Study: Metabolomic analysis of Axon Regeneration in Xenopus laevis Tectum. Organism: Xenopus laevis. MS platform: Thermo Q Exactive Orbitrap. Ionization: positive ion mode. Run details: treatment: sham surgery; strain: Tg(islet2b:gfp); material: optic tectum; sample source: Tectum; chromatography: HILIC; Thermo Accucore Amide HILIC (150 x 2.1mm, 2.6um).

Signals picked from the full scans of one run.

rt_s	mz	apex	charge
53	455.1950	3.4e5	-
53	391.1923	3.4e5	-
53	386.2369	3.3e5	-
53	680.4784	3.2e5	-
53	498.3985	3.2e5	-
53	303.1408	3.1e5	-
53	550.3496	3.1e5	-
53	250.2005	3.1e5	-
53	479.0940	3.0e5	-
53	462.2965	3.0e5	-
53	614.4819	2.9e5	-
53	556.4398	2.9e5	1
54	180.0584	3.5e5	-
54	536.3633	1.8e5	-
54	484.3822	1.8e5	-
54	652.4087	1.6e5	-
54	546.3979	1.6e5	-
54	540.4449	1.5e5	-
54	106.0863	1.4e5	-
54	569.3121	1.3e5	-
54	474.2896	1.3e5	-
54	431.2453	1.3e5	-
54	473.2629	1.3e5	-
60	483.1638	5.8e5	1
60	208.1173	1.8e5	-
60	179.0632	1.4e5	-
68	282.3147	1.5e6	1
68	360.3612	1.3e6	1
68	74.0969	1.3e6	-
68	300.2007	1.2e6	1
68	388.2526	1.2e6	1
68	318.2911	1.2e6	-
68	233.2005	1.2e6	1
68	263.0880	1.1e6	1
68	139.1226	9.6e5	-
68	261.1300	8.9e5	-
68	125.1072	8.2e5	-
68	217.1040	8.2e5	-
68	483.1640	7.6e5	1
68	346.3093	7.5e5	-
68	421.3159	7.2e5	1
68	118.1226	7.0e5	-
68	203.1749	6.5e5	-
68	220.0897	6.3e5	-
68	228.2680	6.2e5	-
68	393.2846	6.0e5	-
68	132.1017	6.0e5	-
68	118.0862	5.9e5	-
68	273.1663	5.5e5	-
68	430.2421	5.5e5	1
68	321.1299	4.9e5	-
68	208.1174	4.9e5	-
68	365.1561	4.7e5	1
68	342.3355	4.7e5	1
68	444.3304	4.6e5	1
68	314.3042	4.5e5	-
68	318.2781	4.3e5	1
68	277.1131	4.1e5	1
68	296.2938	4.1e5	-
68	312.2886	4.1e5	-
68	320.2882	4.1e5	-
68	116.1070	4.0e5	-
68	326.3770	4.0e5	-
68	460.2677	3.8e5	1
68	409.1821	3.7e5	-
68	179.0632	3.7e5	-
68	270.2783	3.6e5	-
68	195.1222	3.5e5	-
68	141.1383	3.5e5	-
68	212.1486	3.5e5	-
68	348.3249	3.3e5	-
68	144.9818	3.3e5	-
68	482.4035	3.3e5	-
68	313.3202	3.1e5	-
68	553.3120	3.1e5	-
68	196.2054	3.1e5	1
68	277.1040	3.0e5	-
68	597.3380	2.9e5	-
68	182.1899	2.9e5	-
68	240.1798	2.9e5	-
68	438.3775	2.9e5	-
68	320.2937	2.9e5	-
68	328.2318	2.8e5	-
68	498.3983	2.7e5	-
68	239.1481	2.7e5	-
68	173.1069	2.6e5	-
68	449.2858	2.5e5	-
68	251.1845	2.4e5	-
68	509.2859	2.4e5	-
68	454.3722	2.3e5	-
68	242.2834	2.3e5	-
68	424.3618	2.2e5	-
68	483.2468	2.2e5	-
68	338.2597	2.2e5	-
68	258.2783	2.2e5	-
68	285.2892	2.2e5	-
68	219.0944	2.2e5	-
68	233.0779	2.1e5	-
68	345.2300	2.0e5	-
68	130.1588	2.0e5	-
68	368.4238	2.0e5	-
68	270.3146	2.0e5	-
68	399.2493	1.9e5	1
68	371.0910	1.9e5	1
68	160.1328	1.9e5	-
68	400.3044	1.9e5	-
68	302.2833	1.8e5	-
68	443.3329	1.8e5	-
68	158.1535	1.8e5	-
68	299.3050	1.8e5	-
68	380.3357	1.8e5	-
68	215.1248	1.7e5	-
68	330.3144	1.7e5	-
68	523.3209	1.7e5	-
68	188.1640	1.7e5	-
68	340.3199	1.7e5	-
68	497.2341	1.6e5	-
68	271.2736	1.6e5	-
68	299.1203	1.6e5	-
68	524.3144	1.6e5	-
68	405.2598	1.5e5	-
68	202.1796	1.5e5	-
68	146.9799	1.5e5	-
68	91.0544	1.5e5	-
68	472.3616	1.4e5	-
68	186.1847	1.4e5	-
68	228.2316	1.4e5	-
68	129.1384	1.4e5	-
68	729.4163	1.4e5	-
68	387.0858	1.4e5	-
68	172.1691	1.4e5	-
68	127.1228	1.4e5	-
68	487.3588	1.4e5	-
68	137.0455	1.4e5	-
68	272.2938	1.4e5	-
68	301.0742	1.4e5	-
68	121.9743	1.4e5	-
68	479.3576	1.4e5	-
68	312.3615	1.3e5	-
68	325.1534	1.3e5	-
68	200.2003	1.3e5	-
68	280.1900	1.3e5	-
68	372.2579	1.3e5	-
68	541.2604	1.3e5	-
68	306.1593	1.3e5	-
68	366.3203	1.2e5	-
68	148.0964	1.2e5	-
68	174.1484	1.2e5	-
68	214.2159	1.2e5	-
73	79.9901	1.3e6	-
73	284.3213	9.4e5	-
73	483.1638	8.3e5	1
73	284.3366	6.2e5	-
73	460.2677	6.0e5	-
73	342.1005	3.8e5	-
73	432.2365	3.5e5	-
73	294.2784	2.8e5	-
73	394.2880	2.8e5	-
73	528.2761	2.1e5	-
73	591.3845	1.9e5	-
73	298.1848	1.9e5	-
73	115.1229	1.7e5	-
73	644.4919	1.6e5	-
73	431.2450	1.6e5	-
73	702.5329	1.6e5	-
73	531.3850	1.6e5	-
73	340.3562	1.5e5	-
73	283.1740	1.5e5	-
73	616.4607	1.5e5	-
73	399.3065	1.5e5	-
73	462.2961	1.5e5	-
73	462.3482	1.5e5	-
73	572.4345	1.5e5	-
73	502.3719	1.4e5	-
73	519.3276	1.4e5	-
73	452.3927	1.4e5	-
73	484.2500	1.4e5	-
73	744.4442	1.3e5	-
73	434.3108	1.3e5	-
73	557.4427	1.3e5	-
73	245.1099	1.2e5	-
75	688.5170	1.3e5	-
75	550.3481	1.2e5	-
76	318.2781	1.5e6	1
76	324.1500	1.5e6	1
76	69.0453	1.4e6	-
76	277.1132	1.4e6	1
76	312.2886	1.4e6	1
76	277.1040	1.4e6	-
76	132.0030	1.4e6	-
76	654.3956	1.3e6	1
76	75.1003	1.3e6	-
76	409.1821	1.3e6	1
76	553.3120	1.3e6	1
76	631.2990	1.3e6	1
76	393.2846	1.3e6	-
76	195.1222	1.3e6	-
76	100.1123	1.3e6	-
76	337.1452	1.2e6	1
76	597.3381	1.2e6	1
